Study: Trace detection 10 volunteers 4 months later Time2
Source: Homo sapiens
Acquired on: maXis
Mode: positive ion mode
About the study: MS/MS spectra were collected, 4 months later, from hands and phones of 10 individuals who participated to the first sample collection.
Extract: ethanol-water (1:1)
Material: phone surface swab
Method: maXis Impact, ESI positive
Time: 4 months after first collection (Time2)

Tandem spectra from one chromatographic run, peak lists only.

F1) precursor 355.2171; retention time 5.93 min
89.0595 [12]
104.1040 [13]
105.0728 [10]
106.8881 [10]
107.0718 [100]
108.0732 [19]
112.0834 [14]
149.1290 [15]
159.0215 [12]
187.0331 [12]
188.0200 [12]
189.0311 [15]
193.1689 [10]
197.1110 [12]
207.1149 [11]
222.0480 [13]
228.1060 [14]
245.2241 [11]
247.2384 [15]
251.1655 [16]
263.2378 [10]
275.2513 [14]
275.2823 [13]
276.2573 [10]
279.2391 [11]
291.1361 [19]
291.1836 [13]
293.2794 [10]
296.2951 [58]
314.1418 [11]
331.1856 [13]
332.2005 [14]
338.2712 [14]
339.9130 [11]
353.3441 [17]
355.2191 [21]

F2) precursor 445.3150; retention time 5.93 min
89.0628 [4]
142.9392 [8]
151.1212 [6]
191.1824 [5]
194.1659 [5]
203.0933 [5]
205.0778 [5]
225.1310 [6]
227.0642 [6]
239.1291 [4]
253.1850 [5]
275.0116 [5]
276.1911 [6]
279.2391 [6]
290.2572 [6]
291.2176 [5]
303.7701 [5]
317.2182 [5]
323.2676 [6]
327.0948 [5]
363.3236 [8]
365.1544 [5]
366.2048 [5]
383.1656 [7]
400.2714 [6]
401.1638 [6]
411.3080 [4]
421.1746 [4]
426.9861 [4]
428.8222 [6]
429.3169 [5]
430.3071 [6]
437.1775 [5]
443.1333 [5]
443.2065 [100]
445.3143 [96]

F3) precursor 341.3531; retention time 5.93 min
147.1186 [9]
155.1416 [9]
156.1086 [9]
180.1466 [11]
201.1467 [11]
209.1717 [12]
223.1704 [11]
229.1924 [10]
236.1745 [10]
239.1414 [10]
239.2337 [8]
240.2260 [11]
253.0900 [5]
273.7260 [5]
278.1759 [12]
282.2737 [7]
296.2946 [100]
297.3037 [17]
298.3020 [10]
299.2122 [9]
322.2537 [8]
323.1797 [7]
325.2330 [9]
332.1171 [9]
339.1649 [7]
339.2126 [9]
339.2492 [7]
341.3540 [86]

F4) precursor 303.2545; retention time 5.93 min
91.0553 [41]
95.0852 [38]
101.0563 [26]
113.0949 [42]
119.0879 [30]
125.1354 [41]
133.1038 [23]
139.1078 [39]
147.1186 [24]
158.1018 [25]
163.1411 [30]
169.1281 [35]
169.1618 [22]
171.1139 [31]
177.1064 [31]
177.1620 [27]
179.1836 [43]
193.2021 [32]
203.1757 [29]
211.2006 [54]
212.2333 [77]
219.2248 [36]
221.1944 [31]
239.1950 [100]
244.1314 [34]
252.1348 [43]
256.2342 [38]
261.1477 [42]
263.1229 [33]
267.2309 [55]
268.2395 [42]
285.0255 [32]
285.2271 [34]
291.1225 [36]
301.2571 [25]
301.7271 [46]

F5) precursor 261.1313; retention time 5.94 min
147.1113 [13]
183.8544 [2]
188.1565 [15]
201.0930 [16]
218.9921 [13]
237.2585 [2]
245.0995 [13]
261.1314 [100]

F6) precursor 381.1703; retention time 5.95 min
83.0867 [9]
120.0847 [11]
133.0832 [13]
134.0861 [12]
139.1453 [13]
159.1144 [11]
179.1783 [11]
182.0750 [10]
189.1296 [14]
212.2011 [9]
213.2199 [9]
221.1207 [10]
222.1132 [13]
255.2254 [15]
263.1681 [9]
289.0717 [11]
292.1081 [9]
308.3020 [9]
322.1751 [9]
338.3445 [14]
338.6850 [9]
339.1654 [10]
340.1920 [11]
343.2603 [11]
349.1741 [10]
360.2233 [10]
361.2327 [9]
361.2667 [9]
361.7435 [12]
362.2648 [12]
365.1772 [12]
366.3343 [9]
373.7191 [11]
378.4276 [10]
379.3224 [13]
381.1711 [100]

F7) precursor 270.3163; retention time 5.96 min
83.0958 [14]
95.0871 [16]
97.0671 [19]
123.1154 [21]
135.1228 [13]
137.0545 [3]
141.1321 [18]
142.1286 [14]
155.1106 [14]
155.1404 [11]
157.0700 [11]
158.0292 [12]
158.9613 [9]
161.0983 [21]
161.1341 [17]
166.8016 [7]
167.1437 [13]
171.0488 [17]
205.2090 [17]
216.1798 [11]
223.2051 [25]
229.2195 [17]
230.2210 [11]
233.1959 [11]
235.1450 [18]
235.2060 [9]
247.9963 [15]
251.1971 [10]
252.2016 [13]
255.1491 [2]
266.9883 [7]
270.3167 [100]

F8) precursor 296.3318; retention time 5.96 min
82.9453 [8]
95.0813 [9]
101.0643 [10]
111.0460 [11]
119.0857 [8]
121.1031 [11]
131.0841 [9]
136.0823 [7]
136.9403 [10]
147.8921 [7]
155.1057 [8]
172.0394 [5]
173.1375 [7]
179.1303 [8]
182.0616 [6]
189.1652 [8]
191.1852 [13]
205.1662 [7]
214.8679 [4]
227.1242 [5]
237.2187 [8]
239.1369 [8]
239.2399 [7]
250.1541 [10]
257.2500 [19]
259.2152 [2]
277.2075 [3]
278.2257 [6]
279.1526 [11]
279.1759 [11]
279.2325 [9]
280.1944 [5]
280.2377 [8]
296.3309 [100]

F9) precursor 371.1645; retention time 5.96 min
92.0596 [15]
95.0871 [16]
109.0657 [9]
109.1010 [16]
112.0897 [12]
130.0948 [10]
191.0394 [14]
215.0284 [12]
221.2273 [12]
235.0321 [13]
237.0869 [12]
253.1470 [8]
257.2004 [11]
268.2663 [12]
282.2737 [14]
285.1297 [9]
289.1834 [12]
296.2912 [12]
300.1493 [20]
305.1453 [11]
318.2790 [13]
325.0643 [14]
327.1884 [15]
328.2008 [14]
331.6567 [14]
335.3383 [8]
346.2150 [15]
347.2249 [12]
351.2635 [9]
352.2863 [10]
353.2634 [13]
354.2773 [8]
369.1624 [10]
369.2580 [12]
371.1622 [100]

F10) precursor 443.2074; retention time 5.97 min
89.0592 [2]
99.0476 [2]
99.0793 [3]
107.0876 [2]
111.1161 [2]
113.0715 [3]
117.0582 [2]
123.1219 [2]
129.0570 [2]
133.0867 [4]
134.0878 [2]
142.9389 [9]
153.1659 [2]
154.0909 [2]
177.1063 [2]
195.1250 [2]
196.1257 [2]
223.0988 [3]
224.9665 [2]
233.1530 [2]
234.1265 [2]
250.1066 [2]
301.2844 [2]
357.2263 [2]
363.2458 [2]
363.3109 [15]
364.3141 [12]
365.3200 [4]
370.1989 [2]
379.6942 [2]
382.1723 [2]
410.1741 [3]
419.1729 [2]
424.1158 [2]
434.7602 [2]
443.2066 [100]

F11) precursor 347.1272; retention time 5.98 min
175.1437 [54]
217.0846 [81]
228.9541 [6]
229.2252 [44]
235.1996 [53]
241.2725 [50]
252.2356 [32]
264.2569 [39]
289.1187 [69]
289.1450 [59]
292.1383 [30]
313.1827 [34]
327.2060 [50]
327.2600 [44]
328.2039 [52]
339.1975 [53]
340.6873 [15]
343.3041 [39]
345.1943 [54]
345.2177 [72]
347.1269 [100]

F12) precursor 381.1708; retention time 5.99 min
89.0589 [30]
93.0678 [31]
107.0855 [39]
109.0967 [25]
142.9362 [31]
173.1111 [35]
203.1328 [29]
223.1434 [35]
240.2318 [45]
249.1381 [27]
251.0485 [29]
252.9441 [51]
263.0806 [37]
263.1678 [28]
278.0992 [32]
308.2958 [28]
319.2094 [51]
322.3069 [40]
323.3152 [28]
329.2215 [41]
334.2054 [28]
336.3263 [22]
344.2376 [23]
358.9285 [29]
360.2343 [38]
361.2333 [26]
362.2087 [46]
364.8535 [28]
365.2794 [25]
367.7149 [45]
373.2070 [38]
379.1282 [21]
379.1669 [43]
379.2443 [49]
379.2718 [63]
381.1651 [100]

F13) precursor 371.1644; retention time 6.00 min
83.0866 [6]
85.1015 [5]
89.0326 [6]
90.0571 [7]
118.0497 [6]
121.1000 [6]
125.0996 [7]
129.0525 [4]
143.1075 [5]
171.1787 [7]
178.0343 [5]
179.0582 [8]
203.1724 [5]
218.1385 [5]
223.1998 [6]
253.1403 [7]
262.2290 [5]
279.2432 [9]
282.6913 [5]
289.2541 [7]
295.0812 [6]
302.1416 [5]
313.2707 [5]
327.2023 [6]
330.2099 [6]
342.2170 [6]
346.2119 [16]
347.2003 [5]
348.2036 [5]
351.2480 [6]
353.2592 [5]
353.2875 [5]
355.2466 [6]
369.2459 [8]
369.3453 [6]
371.1621 [100]

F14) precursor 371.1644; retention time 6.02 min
102.0570 [4]
111.0805 [5]
123.1131 [4]
127.1155 [5]
153.0945 [6]
171.0044 [4]
177.1645 [4]
186.8755 [4]
201.1437 [3]
209.1217 [4]
217.0583 [5]
232.1968 [7]
234.0748 [4]
238.2188 [4]
251.2347 [3]
268.2650 [5]
269.2462 [4]
279.2422 [4]
280.2308 [3]
289.1392 [3]
297.2048 [5]
300.1732 [4]
311.2312 [5]
311.3155 [4]
312.1904 [4]
327.2061 [4]
328.1960 [5]
328.4024 [4]
329.2026 [6]
346.2140 [8]
347.1996 [4]
350.1823 [4]
363.7863 [5]
369.1773 [4]
369.2270 [4]
371.1649 [100]

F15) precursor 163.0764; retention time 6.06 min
97.9869 [15]
105.0321 [69]
106.9004 [61]
122.0203 [45]
163.0741 [100]

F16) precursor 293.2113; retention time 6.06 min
85.1015 [12]
111.0848 [9]
121.1053 [13]
131.0863 [14]
140.0788 [7]
206.9946 [11]
209.1217 [8]
214.0779 [17]
216.0918 [11]
225.1070 [11]
226.9561 [10]
255.0122 [11]
256.7823 [4]
271.0358 [12]
273.0710 [10]
275.1237 [12]
275.2162 [31]
276.1943 [7]
277.2140 [11]
293.2097 [100]

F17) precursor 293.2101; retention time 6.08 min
99.0872 [32]
123.9448 [26]
149.0249 [27]
154.0514 [22]
202.1129 [31]
204.0017 [13]
210.1272 [23]
211.1468 [30]
222.8937 [28]
251.1526 [28]
257.2352 [14]
262.1163 [24]
270.0470 [28]
272.0555 [33]
273.0872 [35]
277.2111 [22]
291.2036 [29]
293.2136 [100]

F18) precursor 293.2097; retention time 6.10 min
149.0228 [11]
149.1361 [11]
153.0280 [4]
161.0430 [10]
167.1409 [14]
170.0195 [9]
179.1142 [14]
183.0967 [11]
251.2094 [7]
254.1293 [11]
258.1522 [8]
266.8840 [4]
272.1475 [16]
275.2028 [15]
288.9496 [6]
289.1289 [10]
289.8773 [4]
291.2071 [13]
291.2479 [4]
291.3600 [6]
293.2084 [100]

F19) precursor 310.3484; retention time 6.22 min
85.0997 [4]
91.0552 [5]
95.0832 [3]
97.1023 [12]
99.1150 [4]
111.1141 [5]
112.1234 [6]
127.1470 [5]
127.9742 [3]
139.1476 [4]
141.1668 [5]
161.0990 [5]
163.1538 [3]
165.1682 [4]
181.1978 [4]
194.0105 [3]
202.1725 [5]
204.1440 [4]
251.1212 [4]
265.1961 [5]
270.1584 [5]
291.1801 [4]
291.2616 [3]
293.1701 [4]
299.7217 [5]
303.1043 [4]
308.2226 [4]
308.3304 [8]
310.3470 [100]

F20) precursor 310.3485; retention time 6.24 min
81.0673 [4]
95.0851 [12]
97.1043 [13]
124.0866 [10]
125.1330 [9]
127.0774 [9]
129.0684 [6]
136.0450 [8]
153.0933 [10]
185.1356 [11]
199.1615 [9]
239.0797 [10]
239.1320 [9]
253.2197 [4]
263.2422 [10]
269.2170 [8]
289.0377 [3]
291.2106 [6]
293.2519 [11]
295.2319 [11]
296.3340 [8]
308.3264 [18]
310.3473 [100]

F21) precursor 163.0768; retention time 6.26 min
77.9583 [3]
91.0581 [3]
105.0336 [65]
106.0357 [4]
135.0997 [5]
163.0763 [100]

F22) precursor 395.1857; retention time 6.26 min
95.0813 [10]
96.9946 [8]
133.0878 [8]
149.1314 [7]
161.1316 [9]
165.0916 [8]
189.1570 [9]
209.0154 [8]
212.2387 [8]
219.2130 [9]
226.8692 [6]
227.1811 [6]
247.0194 [9]
271.2227 [7]
307.9328 [6]
311.1858 [8]
313.2682 [7]
324.3255 [7]
329.1496 [7]
332.9118 [7]
337.2361 [7]
337.2763 [9]
352.2158 [8]
352.2862 [9]
353.2132 [7]
354.1901 [10]
355.1683 [11]
367.2414 [7]
374.1885 [11]
379.2875 [6]
382.1884 [7]
393.2133 [18]
393.2702 [8]
393.2916 [16]
393.3297 [7]
395.1841 [100]

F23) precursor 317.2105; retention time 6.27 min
149.0585 [16]
151.0918 [22]
181.2220 [14]
245.1275 [26]
271.2227 [16]
275.0512 [20]
298.1803 [4]
299.2569 [12]
315.1833 [12]
315.2610 [16]
317.2120 [100]

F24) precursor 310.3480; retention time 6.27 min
83.0885 [13]
97.1024 [12]
98.1032 [11]
136.1217 [13]
148.9540 [16]
164.0626 [8]
167.1822 [9]
169.1203 [7]
173.1270 [11]
189.1132 [5]
205.0863 [10]
215.1801 [11]
241.1924 [14]
252.2675 [10]
268.1929 [8]
291.2685 [10]
292.1795 [9]
294.2412 [10]
299.0297 [16]
301.9898 [4]
307.9922 [14]
308.3313 [12]
310.3463 [100]

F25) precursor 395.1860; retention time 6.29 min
121.0616 [8]
129.0730 [8]
161.0937 [6]
186.0848 [8]
190.1904 [8]
200.8899 [7]
219.2190 [7]
233.1473 [10]
239.1261 [7]
241.0874 [6]
241.1368 [7]
255.1300 [9]
256.1801 [5]
267.1315 [9]
269.8283 [5]
277.1777 [6]
299.2329 [6]
322.3466 [7]
337.2106 [6]
347.1651 [8]
352.2377 [9]
353.1684 [6]
367.2110 [6]
375.2481 [5]
377.7156 [7]
379.2915 [7]
379.3535 [11]
384.7802 [7]
387.1143 [5]
392.0068 [7]
392.0836 [10]
392.6749 [6]
393.2193 [7]
393.2615 [10]
393.3014 [15]
395.1842 [100]

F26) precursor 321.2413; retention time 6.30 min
83.0993 [9]
129.1023 [8]
137.0892 [9]
137.1289 [7]
143.1076 [8]
143.1243 [4]
144.9707 [4]
149.0219 [9]
160.1174 [10]
165.1630 [7]
169.1254 [6]
174.1338 [7]
180.1518 [5]
184.0756 [9]
188.1645 [6]
230.0909 [7]
230.1210 [9]
251.1369 [6]
261.8844 [7]
275.1269 [4]
277.2271 [9]
279.1124 [7]
280.0442 [4]
281.1844 [7]
281.2566 [5]
282.2499 [5]
291.1664 [5]
301.1082 [5]
303.1389 [5]
303.1735 [9]
303.2289 [9]
303.3156 [7]
304.2383 [5]
306.0844 [5]
319.2260 [14]
321.2386 [100]

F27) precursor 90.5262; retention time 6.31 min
79.0143 [83]
79.5176 [88]
88.0250 [100]
90.5250 [86]

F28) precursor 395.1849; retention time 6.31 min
89.0589 [13]
107.0876 [5]
121.0614 [6]
125.0929 [5]
131.0703 [7]
173.0116 [7]
184.0810 [6]
233.1196 [8]
235.1295 [8]
265.0502 [5]
276.1875 [6]
309.3170 [5]
329.2071 [6]
331.2324 [6]
337.1115 [5]
345.8125 [5]
349.2295 [5]
351.1400 [5]
353.1673 [5]
353.2203 [6]
355.6595 [5]
357.1662 [5]
358.8343 [4]
361.1679 [5]
361.2852 [7]
362.1936 [7]
364.2000 [10]
377.1700 [4]
377.2666 [6]
378.3188 [7]
378.3730 [6]
379.2940 [7]
393.1004 [7]
393.2019 [10]
393.2426 [12]
395.1833 [100]

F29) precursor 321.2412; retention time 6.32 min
101.0202 [3]
107.0877 [7]
109.1030 [9]
123.0447 [5]
123.1374 [9]
155.0337 [9]
175.0859 [9]
179.1781 [13]
192.8922 [8]
215.1041 [7]
225.1995 [8]
237.1327 [8]
239.0027 [6]
239.1966 [7]
245.2239 [7]
263.1679 [8]
265.0729 [10]
266.1888 [3]
281.2011 [5]
297.7335 [10]
299.6769 [9]
303.2290 [5]
304.2384 [7]
318.3888 [3]
319.1847 [5]
321.2399 [100]

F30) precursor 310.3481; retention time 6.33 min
98.9823 [7]
111.1207 [8]
113.1393 [4]
175.1096 [6]
193.1411 [6]
206.2164 [6]
212.9147 [5]
243.1310 [8]
246.0973 [4]
246.2847 [4]
256.1735 [5]
256.2818 [1]
265.1799 [6]
269.2530 [7]
291.1970 [6]
291.2378 [7]
293.2212 [1]
294.1216 [6]
294.2069 [3]
308.3298 [6]
310.3445 [100]

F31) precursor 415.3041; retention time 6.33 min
103.0567 [5]
113.0970 [6]
128.8605 [4]
128.9667 [4]
151.0746 [4]
151.0966 [4]
170.9888 [5]
175.1149 [5]
209.0958 [5]
211.0717 [4]
217.1287 [4]
226.2221 [4]
227.0550 [3]
232.1544 [4]
239.1781 [4]
245.1491 [5]
257.1938 [4]
270.1518 [4]
273.1696 [6]
293.1974 [4]
297.2769 [13]
298.2858 [5]
306.2864 [5]
319.1954 [4]
362.2317 [4]
370.1263 [4]
373.1111 [5]
373.1759 [4]
373.2060 [6]
374.2037 [4]
375.2053 [4]
413.1938 [6]
413.2625 [3]
413.2911 [5]
413.3838 [5]
415.3043 [100]

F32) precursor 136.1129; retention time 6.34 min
96.0774 [15]
117.9590 [17]
136.1127 [100]

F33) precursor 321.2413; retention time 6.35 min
117.9611 [20]
123.0866 [15]
133.0991 [16]
143.1076 [23]
147.1233 [23]
151.0991 [16]
153.1635 [16]
159.1067 [22]
169.1228 [22]
205.0748 [5]
219.2099 [7]
237.0959 [13]
241.1026 [17]
274.1804 [20]
281.2345 [15]
284.2061 [11]
300.1939 [6]
305.1381 [14]
306.2655 [4]
319.2203 [11]
321.2408 [100]

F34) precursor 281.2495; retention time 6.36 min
83.0815 [36]
90.9793 [49]
95.0870 [37]
107.0897 [73]
111.0816 [41]
111.1182 [39]
112.0812 [41]
121.1020 [34]
123.0800 [36]
125.0956 [42]
125.1375 [63]
133.0945 [36]
135.1158 [35]
149.0341 [45]
149.1289 [36]
149.1604 [35]
151.1064 [45]
153.1610 [40]
158.1367 [41]
163.1054 [33]
171.1346 [39]
175.1497 [43]
181.1549 [37]
185.1519 [53]
189.1644 [42]
193.1618 [79]
197.1500 [35]
200.1964 [40]
203.1811 [46]
213.1877 [35]
219.2172 [59]
239.2028 [79]
245.2282 [57]
263.2378 [100]
264.2425 [55]
265.1378 [34]

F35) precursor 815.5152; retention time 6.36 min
169.0918 [5]
181.0826 [4]
186.0900 [4]
199.0969 [6]
213.1064 [5]
229.1470 [5]
261.1378 [4]
272.1621 [5]
277.2305 [4]
287.1608 [4]
301.1602 [5]
335.1340 [6]
341.1688 [5]
347.2278 [5]
365.1389 [7]
391.1891 [4]
413.1818 [4]
439.1369 [4]
487.2631 [4]
496.7646 [5]
571.3746 [5]
729.3986 [5]
730.4066 [7]
751.3811 [7]
772.3927 [5]
783.2773 [6]
783.4833 [4]
784.0015 [5]
787.8736 [5]
789.8804 [5]
793.4810 [5]
799.5021 [5]
813.3428 [4]
813.4315 [4]
814.0013 [5]
815.5119 [100]

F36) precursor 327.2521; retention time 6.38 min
75.0806 [12]
89.0608 [20]
91.0552 [24]
135.1158 [14]
149.0948 [20]
175.1096 [15]
185.0300 [20]
185.1275 [17]
196.1676 [18]
217.1903 [11]
247.2445 [10]
251.0739 [20]
251.2000 [19]
252.9442 [18]
257.1450 [14]
262.2292 [19]
267.0792 [21]
268.2694 [19]
273.2518 [14]
275.1600 [17]
285.2706 [16]
286.2867 [11]
289.1643 [29]
301.7960 [2]
303.1562 [25]
309.2366 [24]
309.2856 [17]
311.2452 [10]
325.1358 [17]
325.1789 [20]
325.2307 [23]
325.3205 [17]
327.2491 [100]

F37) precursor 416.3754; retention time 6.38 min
120.9498 [9]
133.0670 [15]
133.0909 [15]
133.9823 [11]
134.0906 [11]
136.0775 [10]
150.1270 [11]
152.0997 [11]
170.0922 [17]
193.1604 [16]
219.1304 [16]
226.2191 [11]
227.1330 [10]
229.2133 [10]
242.1142 [14]
255.1361 [13]
283.2670 [10]
295.9915 [13]
297.2771 [87]
297.3265 [13]
298.2871 [33]
330.1829 [14]
333.1259 [10]
334.2967 [12]
351.3415 [11]
363.1792 [10]
373.2226 [15]
373.3379 [13]
379.3376 [13]
393.8980 [14]
394.0837 [12]
398.3303 [11]
399.3120 [11]
405.2156 [12]
414.2370 [14]
416.3743 [100]

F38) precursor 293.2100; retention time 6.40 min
90.9793 [14]
109.1010 [9]
147.1161 [10]
173.1217 [16]
226.8392 [16]
249.2325 [7]
259.2086 [15]
274.8762 [4]
293.2065 [100]

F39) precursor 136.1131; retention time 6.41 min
121.0899 [10]
136.1130 [100]

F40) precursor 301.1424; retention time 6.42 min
116.0966 [9]
214.1535 [7]
245.0804 [5]
245.1054 [7]
257.1554 [8]
258.1393 [9]
265.2510 [6]
282.2809 [8]
284.1187 [7]
299.3495 [10]
301.1436 [100]
